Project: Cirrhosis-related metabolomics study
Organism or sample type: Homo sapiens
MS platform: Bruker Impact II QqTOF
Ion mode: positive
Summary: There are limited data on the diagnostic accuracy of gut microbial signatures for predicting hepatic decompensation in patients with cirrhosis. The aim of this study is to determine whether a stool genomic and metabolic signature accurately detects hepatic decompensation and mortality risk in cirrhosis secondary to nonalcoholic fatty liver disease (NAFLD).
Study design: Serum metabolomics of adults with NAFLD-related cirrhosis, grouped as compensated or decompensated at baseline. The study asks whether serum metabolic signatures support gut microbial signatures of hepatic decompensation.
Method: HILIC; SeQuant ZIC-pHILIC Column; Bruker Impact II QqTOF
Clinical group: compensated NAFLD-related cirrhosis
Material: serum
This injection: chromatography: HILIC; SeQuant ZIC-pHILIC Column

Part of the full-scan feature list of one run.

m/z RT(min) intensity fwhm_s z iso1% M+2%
147.118 27.40 4.3e2 4 - - -
132.107 27.41 5.7e2 7 - - -
315.239 27.43 5.0e2 3 - - -
663.456 27.45 7.8e2 3 - - -
681.494 27.46 1.0e3 39 - - -
149.029 27.48 1.3e3 34 - - -
244.197 27.48 7.5e2 4 - - -
125.076 27.48 6.8e2 10 - - -
313.150 27.49 9.0e2 21 - - -
109.106 27.49 6.2e2 15 - - -
194.122 27.49 4.8e2 10 - - -
172.140 27.50 1.2e3 10 - - -
283.270 27.51 8.2e2 17 - - -
155.112 27.52 7.9e2 32 - - -
269.254 27.52 7.5e2 20 - - -
327.016 27.52 6.3e2 9 - - -
339.336 27.53 4.5e2 5 - - -
91.058 27.54 6.1e2 6 - - -
277.185 27.54 5.7e2 4 - - -
169.092 27.54 5.4e2 11 - - -
149.065 27.56 5.5e2 4 - - -
171.108 27.56 7.7e2 4 - - -
315.239 27.56 5.4e2 11 - - -
113.064 27.56 5.2e2 6 - - -
325.316 27.59 7.3e2 24 - - -
255.239 27.59 6.1e2 7 - - -
205.092 27.61 8.8e2 20 - - -
272.977 27.61 4.7e2 6 - - -
329.012 27.64 5.1e2 6 - - -
149.065 27.64 4.9e2 4 - - -
222.152 27.65 9.3e2 9 - - -
415.217 27.65 6.5e2 9 - - -
663.462 27.67 6.0e2 14 - - -
183.144 27.67 5.1e2 5 - - -
327.015 27.68 6.6e2 5 - - -
277.187 27.71 5.1e2 3 - - -
200.171 27.71 1.5e3 56 - - -
211.175 27.71 1.2e3 9 - - -
193.165 27.71 7.9e2 43 - - -
251.188 27.71 7.2e2 19 - - -
